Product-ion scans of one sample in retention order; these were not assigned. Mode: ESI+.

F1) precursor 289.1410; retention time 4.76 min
[79.0549,34]
[81.0705,33]
[85.0655,30]
[86.0970,46]
[91.0547,34]
[93.0703,26]
[95.0860,34]
[105.0703,36]
[107.0860,25]
[109.0651,25]
[109.1017,21]
[119.0857,43]
[120.0812,41]
[131.0855,42]
[133.1012,39]
[135.0803,22]
[145.1011,52]
[147.1168,33]
[173.0966,21]
[271.1043,29]
[271.1362,25]
[289.1403,999]

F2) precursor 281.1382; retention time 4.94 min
[81.0705,124]
[95.0497,133]
[105.0701,137]
[107.0859,137]
[109.0651,165]
[119.0858,147]
[133.1012,136]
[135.0806,129]
[147.0804,128]
[151.0753,198]
[161.0963,137]
[175.1116,299]
[193.1223,260]
[203.1064,158]
[217.1221,247]
[221.1166,183]
[235.0819,199]
[235.1323,175]
[245.1168,208]
[263.0784,177]
[263.1276,343]
[281.1366,999]

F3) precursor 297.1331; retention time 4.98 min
[81.0704,412]
[93.0703,379]
[95.0860,370]
[105.0702,469]
[107.0858,452]
[109.0652,417]
[119.0857,430]
[121.0650,384]
[139.0753,999]
[145.1011,421]
[149.0961,374]
[173.0961,369]
[177.0909,398]
[191.1064,439]
[205.1224,409]
[215.1069,472]
[219.1014,458]
[233.1168,706]
[261.1118,552]
[261.1479,379]
[279.1218,662]
[297.1305,975]

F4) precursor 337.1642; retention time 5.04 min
[79.0549,206]
[81.0705,250]
[86.0970,430]
[93.0704,255]
[95.0497,232]
[105.0703,246]
[107.0859,265]
[109.0652,292]
[119.0857,252]
[121.0651,193]
[145.1011,194]
[147.0806,195]
[157.1010,193]
[165.0910,228]
[173.0963,191]
[245.0921,420]
[255.1385,246]
[273.1490,278]
[301.1441,330]
[319.1187,212]
[319.1549,487]
[337.1631,999]

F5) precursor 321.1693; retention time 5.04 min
[81.0705,397]
[86.0970,449]
[91.0548,295]
[93.0703,312]
[95.0497,305]
[95.0861,432]
[105.0702,343]
[109.0651,291]
[119.0857,392]
[123.0806,279]
[133.1010,297]
[145.1015,291]
[175.1116,481]
[182.0270,437]
[187.1119,286]
[257.1535,301]
[275.1261,287]
[285.1494,325]
[289.1546,593]
[303.1252,458]
[303.1609,472]
[321.1740,999]

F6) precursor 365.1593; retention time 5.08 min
[81.0704,245]
[83.0497,235]
[86.0970,697]
[93.0704,331]
[95.0495,278]
[97.0653,372]
[105.0703,270]
[107.0858,249]
[109.0651,328]
[119.0858,305]
[120.0812,275]
[121.0650,303]
[135.0804,253]
[145.1012,289]
[163.1117,240]
[173.0964,242]
[231.1370,233]
[301.1439,388]
[329.1383,346]
[329.1753,309]
[347.1498,498]
[365.1580,999]

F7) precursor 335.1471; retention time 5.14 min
[81.0705,145]
[93.0704,144]
[95.0496,110]
[95.0861,110]
[105.0703,102]
[107.0859,148]
[109.0652,167]
[119.0857,107]
[120.0811,93]
[121.0651,98]
[121.1014,108]
[133.1014,94]
[159.1166,93]
[163.0755,97]
[173.1325,113]
[271.1329,126]
[289.1440,110]
[299.1654,108]
[303.1700,133]
[317.1393,205]
[317.1768,101]
[335.1464,999]

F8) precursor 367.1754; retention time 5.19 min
[81.0705,342]
[86.0971,623]
[93.0704,347]
[95.0497,337]
[105.0703,346]
[109.0651,315]
[119.0859,356]
[120.0811,322]
[121.0650,348]
[131.0858,342]
[133.1012,327]
[135.0805,318]
[145.1012,325]
[149.0961,538]
[161.0962,483]
[173.0960,429]
[189.1274,408]
[285.1482,630]
[303.1595,387]
[331.1541,456]
[349.1651,426]
[367.1737,999]

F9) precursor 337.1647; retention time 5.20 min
[81.0706,217]
[86.0970,247]
[93.0703,225]
[95.0496,208]
[105.0703,198]
[107.0859,207]
[109.0651,244]
[109.1015,218]
[119.0857,224]
[121.0651,189]
[137.0598,244]
[145.1012,187]
[175.1118,196]
[213.1275,200]
[241.1224,208]
[255.1384,196]
[273.1494,218]
[283.1334,214]
[301.1440,363]
[319.1187,199]
[319.1550,430]
[337.1631,999]

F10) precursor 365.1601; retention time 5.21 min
[81.0705,182]
[86.0970,400]
[93.0704,204]
[95.0496,173]
[105.0702,182]
[107.0859,208]
[109.0650,231]
[119.0858,190]
[125.0598,172]
[131.0856,180]
[135.0805,252]
[145.1012,172]
[149.0961,175]
[163.1118,232]
[181.1222,264]
[301.1443,284]
[319.1547,200]
[329.1387,252]
[329.1754,247]
[347.1491,357]
[347.1860,200]
[365.1581,999]

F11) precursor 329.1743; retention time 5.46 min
[81.0704,382]
[86.0970,667]
[93.0703,433]
[95.0861,416]
[105.0702,481]
[107.0860,479]
[109.0652,587]
[119.0858,560]
[121.0648,430]
[123.0808,413]
[131.0858,392]
[133.1012,505]
[135.0806,395]
[145.1013,505]
[157.1012,910]
[173.1325,382]
[181.0859,404]
[265.1594,626]
[269.1532,950]
[283.1695,579]
[293.1547,482]
[311.1641,999]

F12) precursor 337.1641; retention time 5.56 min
[93.0703,224]
[95.0860,201]
[105.0703,222]
[109.0651,313]
[119.0857,255]
[125.0599,192]
[131.0858,199]
[135.0804,190]
[137.0597,566]
[145.1012,214]
[157.1011,194]
[163.1117,243]
[175.1117,417]
[181.1222,404]
[193.1220,387]
[255.1381,211]
[259.1331,201]
[273.1484,283]
[277.1433,256]
[301.1432,309]
[319.1541,545]
[337.1625,999]

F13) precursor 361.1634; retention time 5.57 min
[81.0705,143]
[83.0497,134]
[86.0970,172]
[91.0547,134]
[93.0703,136]
[95.0496,122]
[105.0702,132]
[107.0860,156]
[119.0857,139]
[135.0805,226]
[165.0548,234]
[173.0960,233]
[207.0650,149]
[255.1124,167]
[269.1532,119]
[273.1238,348]
[283.1071,198]
[297.1495,155]
[301.1155,195]
[325.1439,148]
[343.1547,266]
[361.1632,999]

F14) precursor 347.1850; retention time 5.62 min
[79.0549,227]
[81.0705,256]
[86.0971,358]
[93.0704,297]
[95.0497,241]
[95.0860,240]
[105.0703,252]
[107.0858,274]
[109.0651,261]
[119.0857,402]
[131.0857,229]
[135.0806,249]
[145.1011,364]
[157.1011,547]
[203.1066,387]
[269.1540,258]
[283.1336,238]
[283.1694,333]
[311.1642,368]
[329.1393,320]
[329.1753,560]
[347.1870,999]

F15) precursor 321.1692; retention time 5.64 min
[81.0705,225]
[91.0547,192]
[93.0704,211]
[95.0496,225]
[105.0702,249]
[107.0859,250]
[109.0652,264]
[119.0858,236]
[121.0651,195]
[131.0857,215]
[133.1012,200]
[145.1014,196]
[157.1012,226]
[173.0963,215]
[219.1017,205]
[243.1371,193]
[257.1538,275]
[261.1485,291]
[285.1491,333]
[303.1249,197]
[303.1597,589]
[321.1677,999]

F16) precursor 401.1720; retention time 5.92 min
[101.0602,507]
[119.0858,393]
[129.0549,511]
[145.1013,516]
[149.0597,743]
[157.1012,608]
[181.1221,431]
[182.1257,428]
[191.0705,385]
[203.1066,556]
[217.0777,473]
[245.0729,403]
[249.0677,369]
[263.0834,912]
[265.1593,380]
[269.1535,632]
[283.1696,403]
[291.0775,395]
[309.0883,412]
[311.1641,752]
[329.1740,407]
[365.1511,999]

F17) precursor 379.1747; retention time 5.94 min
[79.0549,197]
[81.0704,229]
[93.0704,220]
[95.0496,265]
[95.0860,242]
[105.0702,212]
[107.0859,264]
[109.0651,231]
[119.0858,230]
[120.0811,198]
[121.0650,229]
[121.1013,233]
[133.1012,223]
[135.0806,244]
[145.1009,216]
[149.0596,207]
[161.0960,205]
[163.1117,245]
[315.1602,270]
[343.1552,325]
[361.1661,377]
[379.1745,999]

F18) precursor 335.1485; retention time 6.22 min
[81.0705,215]
[93.0704,165]
[95.0497,143]
[95.0860,216]
[105.0703,164]
[107.0858,198]
[109.0652,183]
[109.1014,166]
[119.0857,161]
[133.1012,173]
[159.1167,148]
[233.0809,184]
[243.1378,155]
[271.1332,152]
[271.1694,147]
[275.1274,286]
[289.1434,179]
[299.1642,166]
[303.8971,180]
[317.1382,399]
[317.1749,254]
[335.1471,999]

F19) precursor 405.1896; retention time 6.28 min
[79.0548,77]
[81.0706,108]
[83.0499,70]
[91.0548,88]
[93.0704,99]
[95.0496,102]
[95.0860,85]
[105.0702,99]
[107.0859,97]
[109.0651,109]
[119.0858,91]
[121.0652,71]
[123.0807,70]
[131.0856,96]
[135.0808,83]
[145.1012,83]
[147.0805,67]
[161.0963,83]
[163.1116,98]
[361.2010,70]
[387.1794,125]
[405.1882,999]

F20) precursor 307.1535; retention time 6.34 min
[81.0705,187]
[86.0970,189]
[93.0705,167]
[105.0703,170]
[107.0859,203]
[109.0651,214]
[119.0857,183]
[121.1014,155]
[131.0858,178]
[133.1011,155]
[145.1012,165]
[149.0962,166]
[159.1170,159]
[187.1119,143]
[201.1275,151]
[243.1378,227]
[247.1328,156]
[261.1489,155]
[271.1695,165]
[289.1438,283]
[289.1801,226]
[307.1529,999]

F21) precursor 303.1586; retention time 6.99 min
[81.0705,185]
[91.0547,207]
[93.0704,240]
[95.0496,141]
[95.0860,233]
[97.0652,156]
[104.1074,282]
[105.0702,186]
[107.0858,178]
[109.0651,175]
[111.0807,164]
[119.0857,187]
[145.1010,158]
[157.1009,141]
[159.1168,157]
[184.0735,189]
[243.1376,173]
[245.1164,151]
[257.1541,185]
[285.1200,147]
[285.1495,270]
[303.1592,999]

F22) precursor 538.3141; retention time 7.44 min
[81.0705,539]
[93.0704,509]
[95.0860,682]
[107.0858,514]
[109.1015,609]
[119.0858,908]
[133.1012,610]
[143.0856,538]
[145.1012,531]
[147.0804,645]
[161.0962,504]
[189.0911,723]
[189.1637,687]
[201.0677,925]
[207.1013,679]
[207.1743,818]
[243.1218,664]
[279.0992,999]
[395.2580,600]
[413.2690,714]
[431.2810,764]
[538.3076,783]

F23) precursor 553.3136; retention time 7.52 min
[81.0705,603]
[91.0547,478]
[93.0704,618]
[95.0861,774]
[105.0702,581]
[107.0859,603]
[109.1016,592]
[119.0858,996]
[129.0700,655]
[131.0857,570]
[133.1013,848]
[143.0857,999]
[145.1013,606]
[147.0804,705]
[161.0962,740]
[171.0802,434]
[189.0909,953]
[189.1638,444]
[207.1744,533]
[221.1165,443]
[243.0786,459]
[275.1043,487]

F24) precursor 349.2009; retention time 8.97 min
[79.0549,395]
[81.0705,475]
[83.0498,304]
[91.0548,480]
[93.0704,558]
[95.0861,464]
[105.0703,453]
[107.0859,405]
[109.0652,370]
[109.1016,301]
[111.0444,332]
[117.0703,381]
[119.0858,433]
[121.1014,341]
[131.0858,422]
[133.1014,401]
[135.0807,388]
[145.1013,447]
[157.1012,317]
[183.1169,317]
[331.1902,376]
[349.1989,999]

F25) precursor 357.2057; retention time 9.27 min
[79.0548,267]
[81.0705,303]
[91.0547,296]
[93.0704,247]
[95.0496,208]
[95.0860,239]
[105.0703,300]
[107.0496,191]
[107.0859,218]
[109.0652,223]
[117.0701,224]
[119.0859,236]
[121.1015,183]
[129.0699,216]
[131.0857,264]
[133.1013,219]
[135.0807,185]
[143.0855,199]
[145.1013,230]
[147.0806,187]
[339.1955,273]
[357.2044,999]

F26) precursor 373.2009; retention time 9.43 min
[79.0548,323]
[81.0705,515]
[91.0547,485]
[93.0704,495]
[95.0860,378]
[105.0703,479]
[107.0859,386]
[109.0652,449]
[117.0702,322]
[119.0858,397]
[121.0651,271]
[121.1013,292]
[131.0857,409]
[133.1013,321]
[143.0856,309]
[145.1012,405]
[147.0805,279]
[157.1013,360]
[171.1167,274]
[199.1118,287]
[254.2478,274]
[373.1990,999]

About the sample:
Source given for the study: environmental samples
Acquired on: Q Exactive
Study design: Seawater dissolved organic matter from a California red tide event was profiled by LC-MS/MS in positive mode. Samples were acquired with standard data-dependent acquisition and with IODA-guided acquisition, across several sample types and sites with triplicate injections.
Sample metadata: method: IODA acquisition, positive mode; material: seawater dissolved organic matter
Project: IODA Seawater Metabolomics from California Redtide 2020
